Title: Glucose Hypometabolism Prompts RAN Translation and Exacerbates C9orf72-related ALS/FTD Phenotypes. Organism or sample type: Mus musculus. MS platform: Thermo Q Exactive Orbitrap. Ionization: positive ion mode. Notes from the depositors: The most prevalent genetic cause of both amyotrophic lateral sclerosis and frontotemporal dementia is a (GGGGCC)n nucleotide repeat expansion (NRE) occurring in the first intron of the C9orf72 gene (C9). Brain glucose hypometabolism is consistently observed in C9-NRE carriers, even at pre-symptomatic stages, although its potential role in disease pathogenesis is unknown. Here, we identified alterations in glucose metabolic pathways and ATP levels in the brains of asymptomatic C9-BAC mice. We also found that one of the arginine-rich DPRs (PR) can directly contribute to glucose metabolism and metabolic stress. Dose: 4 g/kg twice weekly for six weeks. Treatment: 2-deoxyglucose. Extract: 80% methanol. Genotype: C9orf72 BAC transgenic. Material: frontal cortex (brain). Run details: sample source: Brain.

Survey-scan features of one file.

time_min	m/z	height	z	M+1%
7.87	104.070	8.9e5	1	6
7.89	113.107	3.0e6	1	7
7.89	130.086	2.2e6	1	6
7.97	105.042	9.5e5	1	4
7.99	182.117	2.6e6	1	11
7.99	144.982	1.2e6	1	5
7.99	171.112	8.6e5	1	9
8.01	104.107	2.1e6	-	-
8.01	271.139	5.4e5	1	11
8.03	194.117	1.8e6	1	12
8.03	94.065	5.9e5	-	-
8.09	187.107	1.7e6	1	8
8.09	166.086	8.0e5	1	10
8.11	104.107	5.1e7	-	-
8.11	118.086	1.5e7	1	6
8.11	130.159	1.3e6	-	-
8.11	88.076	8.6e5	1	5
8.11	72.081	5.7e5	-	-
8.13	117.074	2.3e6	1	8
8.13	159.112	6.3e5	1	10
8.15	198.088	1.5e6	1	6
8.15	160.096	5.8e5	1	7
8.17	116.070	4.2e7	1	0
8.17	105.110	7.6e6	-	-
8.19	168.101	5.4e6	1	9
8.19	306.080	2.9e6	1	10
8.19	322.054	9.3e5	1	10
8.19	299.118	8.8e5	1	7
8.19	164.091	6.4e5	-	-
8.21	284.098	3.9e6	1	11
8.21	152.056	2.1e6	1	6
8.21	104.103	1.2e6	-	-
8.23	104.102	1.0e6	-	-
8.23	123.055	9.0e5	-	-
8.25	231.170	5.9e5	1	11
8.27	114.091	1.2e6	-	-
8.29	104.107	1.9e8	1	6
8.34	164.091	1.2e6	-	-
8.38	148.114	8.0e5	-	-
8.38	229.154	6.0e5	1	14
8.40	104.107	1.9e8	-	-
8.48	163.132	3.2e6	-	-
8.48	247.078	9.6e5	1	8
8.48	170.092	8.0e5	-	-
8.48	143.081	6.0e5	1	7
8.50	130.159	1.2e6	-	-
8.52	175.107	8.8e5	1	10
8.56	162.112	2.9e8	1	8
8.56	160.133	1.9e7	1	8
8.56	146.117	1.4e7	1	8
8.56	163.109	9.9e5	-	-
8.56	102.128	6.6e5	-	-
8.58	168.101	1.0e7	1	8
8.58	194.117	6.9e5	-	-
8.60	104.107	2.5e8	1	0
8.64	104.107	3.6e8	1	0
8.64	105.110	2.2e7	1	2
8.64	270.201	3.6e6	1	10
8.64	265.211	2.7e6	1	13
8.64	207.206	2.3e6	-	-
8.64	243.183	5.4e5	-	-
8.68	104.111	8.3e5	-	-
8.72	86.096	6.6e5	-	-
8.74	163.115	3.9e6	-	-
8.76	144.982	9.6e5	-	-
8.78	265.111	5.6e5	1	13
8.80	182.081	7.6e6	1	10
8.80	222.054	2.3e6	-	-
8.80	114.091	1.2e6	-	-
8.80	136.075	9.4e5	1	8
8.80	165.054	6.7e5	1	7
8.82	122.081	2.1e7	1	4
8.86	123.055	8.1e5	-	-
8.88	86.096	5.8e6	1	6
8.88	241.049	1.0e6	1	10
8.88	134.117	5.4e5	1	8
8.90	181.028	4.4e6	-	-
8.90	161.092	2.3e6	1	6
8.93	86.096	4.9e6	1	7
8.95	84.081	5.5e5	1	6
8.99	118.086	6.1e6	1	5
9.03	139.050	4.2e6	1	6
9.03	170.092	3.2e6	1	11
9.05	83.060	2.7e6	-	-
9.05	176.139	8.7e5	-	-
9.07	175.107	2.9e6	1	8
9.07	106.086	2.1e6	-	-
9.09	157.060	7.5e5	1	6
9.09	244.129	6.3e5	1	10
9.12	106.086	6.9e6	-	-
9.20	213.098	1.1e6	1	7
9.24	176.091	1.3e6	1	7
9.26	126.102	2.7e6	1	7
9.28	106.086	2.3e7	1	0
9.28	252.143	8.0e5	1	11
9.31	107.089	1.1e6	1	10
9.31	88.076	6.8e5	1	5
9.33	104.070	1.4e6	1	5
9.35	106.086	2.1e7	1	0
9.39	81.045	1.0e6	-	-
